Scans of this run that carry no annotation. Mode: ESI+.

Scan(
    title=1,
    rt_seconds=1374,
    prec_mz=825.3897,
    moz=[806.4861],
    rel=[100]
)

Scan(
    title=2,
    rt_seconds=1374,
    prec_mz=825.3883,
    moz=[825.4197],
    rel=[100]
)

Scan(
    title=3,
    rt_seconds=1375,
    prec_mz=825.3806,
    moz=[806.8718],
    rel=[100]
)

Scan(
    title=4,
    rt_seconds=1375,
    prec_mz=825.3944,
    moz=[233.1537, 793.3804, 89.0622, 823.8305, 327.1584],
    rel=[100, 73, 72, 72, 68]
)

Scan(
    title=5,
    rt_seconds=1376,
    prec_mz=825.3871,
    moz=[711.0838, 131.0770, 736.5710],
    rel=[100, 81, 75]
)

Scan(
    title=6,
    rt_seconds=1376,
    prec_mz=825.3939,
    moz=[386.0593, 399.2441, 628.5660],
    rel=[100, 74, 64]
)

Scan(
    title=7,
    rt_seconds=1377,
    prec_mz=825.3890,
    moz=[801.6597],
    rel=[100]
)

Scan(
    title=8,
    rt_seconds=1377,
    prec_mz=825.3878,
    moz=[776.0640, 594.4595],
    rel=[100, 74]
)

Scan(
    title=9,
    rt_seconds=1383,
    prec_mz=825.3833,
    moz=[593.2705, 823.5962],
    rel=[100, 83]
)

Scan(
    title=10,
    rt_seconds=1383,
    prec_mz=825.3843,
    moz=[825.4155, 825.6534, 824.6785],
    rel=[100, 4, 2]
)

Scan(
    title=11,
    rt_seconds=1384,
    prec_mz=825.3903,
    moz=[722.3366, 215.1636, 800.4034, 284.1989, 703.7936],
    rel=[100, 92, 85, 80, 80]
)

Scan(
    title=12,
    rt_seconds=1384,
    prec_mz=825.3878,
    moz=[765.4130, 593.2650],
    rel=[100, 94]
)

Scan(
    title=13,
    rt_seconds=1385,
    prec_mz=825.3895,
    moz=[765.3892, 593.2969, 250.1475, 534.3759],
    rel=[100, 39, 33, 28]
)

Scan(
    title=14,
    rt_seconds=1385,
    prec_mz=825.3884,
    moz=[765.4210, 823.3806, 533.2359, 593.2786, 135.1228, 786.0400],
    rel=[100, 85, 81, 79, 71, 57]
)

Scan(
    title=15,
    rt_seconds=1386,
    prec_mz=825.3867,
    moz=[823.3748, 766.4230, 765.4267],
    rel=[100, 64, 57]
)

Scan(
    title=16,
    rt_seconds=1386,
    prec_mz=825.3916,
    moz=[614.4493, 593.2697],
    rel=[100, 89]
)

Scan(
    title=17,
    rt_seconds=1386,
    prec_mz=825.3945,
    moz=[593.2554, 823.3881],
    rel=[100, 50]
)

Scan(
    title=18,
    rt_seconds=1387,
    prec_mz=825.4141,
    moz=[825.4220, 47.9847, 363.2755, 715.5425],
    rel=[100, 1, 1, 1]
)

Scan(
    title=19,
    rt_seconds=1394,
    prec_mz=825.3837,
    moz=[800.9577, 144.1187],
    rel=[100, 84]
)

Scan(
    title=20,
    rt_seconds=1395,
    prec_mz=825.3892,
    moz=[101.0731],
    rel=[100]
)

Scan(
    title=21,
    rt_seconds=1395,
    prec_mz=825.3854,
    moz=[593.2662, 306.1994],
    rel=[100, 75]
)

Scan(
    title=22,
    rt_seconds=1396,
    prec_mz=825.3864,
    moz=[593.2544],
    rel=[100]
)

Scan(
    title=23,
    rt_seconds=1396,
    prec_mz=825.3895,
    moz=[825.4152, 824.5962, 825.8892],
    rel=[100, 2, 2]
)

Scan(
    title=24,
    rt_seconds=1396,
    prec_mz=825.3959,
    moz=[253.2565],
    rel=[100]
)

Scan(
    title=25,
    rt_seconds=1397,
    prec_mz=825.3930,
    moz=[825.4164],
    rel=[100]
)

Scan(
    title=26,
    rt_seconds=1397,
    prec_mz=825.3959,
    moz=[621.4669, 492.3159],
    rel=[100, 90]
)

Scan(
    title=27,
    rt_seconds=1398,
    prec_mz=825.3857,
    moz=[765.4113, 593.2714],
    rel=[100, 73]
)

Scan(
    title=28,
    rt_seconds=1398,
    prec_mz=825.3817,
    moz=[676.0333, 626.6144],
    rel=[100, 93]
)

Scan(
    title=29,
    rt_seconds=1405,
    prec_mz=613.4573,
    moz=[335.2578, 337.2712, 595.4888, 333.2329, 133.0981, 259.1997, 163.1480, 123.1178, 336.2634, 521.4745, 543.3925, 213.1868, 516.3676, 477.3260],
    rel=[100, 71, 62, 57, 54, 48, 46, 45, 41, 38, 34, 31, 31, 29]
)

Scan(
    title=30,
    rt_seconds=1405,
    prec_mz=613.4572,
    moz=[335.2582, 261.2152, 595.4955, 259.2020, 336.2676, 121.1011, 337.2827, 596.4705, 123.1152, 163.1568, 150.1375, 323.2747, 109.1020, 596.5259],
    rel=[100, 84, 64, 57, 53, 51, 43, 40, 37, 37, 34, 34, 34, 32]
)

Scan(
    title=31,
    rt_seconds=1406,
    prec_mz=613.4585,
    moz=[335.2603, 595.4632, 261.2172, 337.2650, 259.2014, 336.2657, 539.4304, 333.2404, 83.0853, 109.0993, 135.1133, 173.1324, 205.1847, 503.3617],
    rel=[100, 64, 59, 56, 55, 33, 32, 29, 28, 27, 27, 25, 25, 24]
)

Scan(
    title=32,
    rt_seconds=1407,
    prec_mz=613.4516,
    moz=[335.2617, 595.4640, 261.2184, 95.0839, 337.2742, 333.2406, 123.1184, 121.0993, 135.1156, 107.0835, 503.3638, 336.3193, 245.2214, 93.0737],
    rel=[100, 42, 36, 31, 29, 28, 25, 25, 25, 18, 17, 16, 15, 14]
)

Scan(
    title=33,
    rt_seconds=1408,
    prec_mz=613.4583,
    moz=[335.2616, 595.4692, 337.2700, 123.1185, 333.2292, 261.2200, 259.2039, 336.2675, 596.4931, 517.3676, 109.0985, 540.4357, 81.0714, 543.3895],
    rel=[100, 63, 47, 47, 44, 42, 39, 33, 30, 29, 28, 27, 26, 24]
)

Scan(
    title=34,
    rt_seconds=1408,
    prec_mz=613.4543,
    moz=[335.2559, 337.2722, 333.2407, 259.2044, 503.3686, 261.2281, 595.4644, 260.2218, 109.0991, 334.2452, 121.0982, 313.2681, 557.4548, 299.2289],
    rel=[100, 57, 53, 51, 49, 41, 37, 24, 24, 23, 21, 20, 20, 20]
)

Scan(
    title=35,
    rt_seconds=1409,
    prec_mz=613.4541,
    moz=[335.2610, 337.2752, 259.2071, 595.4691, 109.1016, 503.3928, 333.2555, 123.1152, 261.2197, 596.4634, 133.1039, 336.3022, 489.3613, 287.2263],
    rel=[100, 74, 71, 58, 51, 45, 38, 38, 35, 34, 31, 30, 30, 29]
)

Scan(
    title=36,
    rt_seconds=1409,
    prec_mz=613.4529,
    moz=[335.2533, 595.4779, 261.2222, 241.1854, 259.2181, 333.2393, 337.2758, 95.0856, 596.4791, 109.0994, 336.2582, 231.2202, 596.5381, 321.2671],
    rel=[100, 71, 56, 49, 42, 40, 34, 32, 29, 26, 26, 24, 23, 21]
)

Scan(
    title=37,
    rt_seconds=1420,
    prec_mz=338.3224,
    moz=[83.0853, 69.0706, 97.1012, 95.0847, 111.1157, 114.0911, 81.0693, 111.0788, 71.0871, 100.0758, 109.1009, 121.1011, 85.1008, 125.0948],
    rel=[100, 95, 84, 66, 58, 58, 51, 50, 49, 46, 36, 33, 32, 29]
)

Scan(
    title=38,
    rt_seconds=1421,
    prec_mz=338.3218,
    moz=[83.0862, 97.1012, 69.0699, 114.0918, 95.0861, 81.0702, 100.0760, 71.0858, 121.1011, 97.0645, 111.1169, 109.0998, 111.0799, 135.1175],
    rel=[100, 76, 72, 50, 48, 45, 44, 38, 36, 33, 32, 30, 30, 28]
)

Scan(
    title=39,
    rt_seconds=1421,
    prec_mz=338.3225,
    moz=[83.0851, 97.1015, 69.0698, 95.0845, 71.0856, 114.0903, 100.0763, 109.1010, 81.0703, 121.1015, 135.1180, 85.1010, 111.1178, 97.0657],
    rel=[100, 87, 70, 46, 44, 40, 32, 31, 30, 29, 27, 27, 26, 25]
)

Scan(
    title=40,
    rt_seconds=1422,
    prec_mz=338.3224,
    moz=[83.0857, 69.0699, 97.1010, 95.0854, 114.0917, 71.0855, 81.0697, 111.1165, 100.0766, 135.1165, 109.1011, 121.1027, 85.1012, 97.0642],
    rel=[100, 79, 77, 53, 49, 47, 43, 41, 35, 34, 33, 31, 30, 30]
)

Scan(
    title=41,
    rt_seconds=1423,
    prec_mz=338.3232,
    moz=[83.0850, 97.1017, 69.0698, 95.0854, 81.0696, 111.1152, 114.0905, 71.0848, 100.0754, 135.1167, 121.1014, 128.1064, 109.1024, 111.0808],
    rel=[100, 85, 80, 50, 49, 48, 44, 39, 36, 36, 33, 30, 29, 29]
)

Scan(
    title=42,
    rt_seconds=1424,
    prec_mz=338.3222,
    moz=[83.0854, 97.1009, 69.0695, 111.1162, 95.0851, 100.0761, 114.0921, 71.0850, 109.1001, 81.0695, 121.1003, 135.1162, 111.0805, 85.1008],
    rel=[100, 96, 73, 48, 47, 46, 43, 39, 36, 35, 31, 30, 29, 29]
)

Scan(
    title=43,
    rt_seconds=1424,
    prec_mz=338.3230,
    moz=[69.0695, 97.1010, 83.0855, 95.0849, 81.0697, 71.0853, 100.0762, 114.0908, 111.1165, 109.1013, 111.0804, 135.1163, 121.1008, 128.1066],
    rel=[100, 100, 97, 50, 46, 46, 45, 42, 40, 39, 34, 34, 33, 31]
)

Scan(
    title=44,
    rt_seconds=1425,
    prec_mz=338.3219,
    moz=[83.0860, 97.1012, 69.0696, 100.0755, 81.0696, 71.0854, 95.0864, 111.1168, 109.1017, 121.1010, 135.1167, 85.1014, 114.0924, 86.0589],
    rel=[100, 86, 65, 41, 40, 39, 39, 35, 31, 30, 30, 28, 28, 24]
)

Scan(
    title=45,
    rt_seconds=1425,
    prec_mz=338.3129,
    moz=[97.1013, 83.0850, 69.0708, 111.1163, 114.0919, 71.0852, 95.0869, 81.0692, 111.0811, 128.1063, 135.1173, 100.0753, 109.1010, 97.0649],
    rel=[100, 97, 82, 50, 45, 44, 43, 40, 36, 35, 35, 32, 31, 30]
)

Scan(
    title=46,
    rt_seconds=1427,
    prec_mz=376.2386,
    moz=[302.1826, 292.1975, 292.2385, 209.1275, 90.0617, 293.1924],
    rel=[100, 64, 49, 44, 40, 38]
)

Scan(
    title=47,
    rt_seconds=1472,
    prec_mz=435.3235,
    moz=[179.1086, 180.1098, 161.0954, 133.1000, 107.0868, 135.1150, 376.2493, 68.0630, 197.1030],
    rel=[100, 19, 15, 13, 12, 9, 9, 5, 5]
)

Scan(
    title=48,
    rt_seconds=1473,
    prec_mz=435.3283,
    moz=[179.1072, 161.0948, 180.1166, 133.1019, 135.1178, 107.0878, 123.0492, 234.0328, 376.2636, 121.0736, 107.1406, 93.0744, 123.1141],
    rel=[100, 22, 19, 18, 13, 12, 8, 7, 7, 7, 6, 6, 5]
)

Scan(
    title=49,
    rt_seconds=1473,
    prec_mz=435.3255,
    moz=[179.1061, 161.0980, 135.1149, 133.0992, 107.0825, 180.1105, 121.0735, 151.1142, 258.2492, 105.0692, 181.1089, 93.0672],
    rel=[100, 15, 15, 12, 11, 11, 7, 7, 6, 6, 5, 5]
)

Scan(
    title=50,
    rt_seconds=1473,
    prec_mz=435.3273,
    moz=[179.1056, 161.0942, 133.1013, 135.1147, 107.0854, 180.1084, 376.2437, 123.1208],
    rel=[100, 19, 17, 17, 15, 9, 6, 5]
)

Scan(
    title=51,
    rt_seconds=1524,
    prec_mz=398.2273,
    moz=[398.2404],
    rel=[100]
)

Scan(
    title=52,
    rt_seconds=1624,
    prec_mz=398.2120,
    moz=[398.2428],
    rel=[100]
)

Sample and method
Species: Eremophila physocalyx
Mass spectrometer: micrOTOF-Q II
Study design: Leaf extracts of 291 species and subspecies of the plant tribe Myoporeae, mainly Eremophila, were profiled by untargeted LC-MS/MS to build a molecular network of chemical diversity. Samples are grouped by phylogenetic clade, leaf traits, pollination, distribution and traditional use. Pooled QC samples are included.
Setting: eremean
Phylogenetic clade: h10
Material: leaf extract
Data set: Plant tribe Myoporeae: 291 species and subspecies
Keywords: Eremophila, Scrophulariaceae, Myoporeae, diterpenoid, serrulatane, viscidane
MassIVE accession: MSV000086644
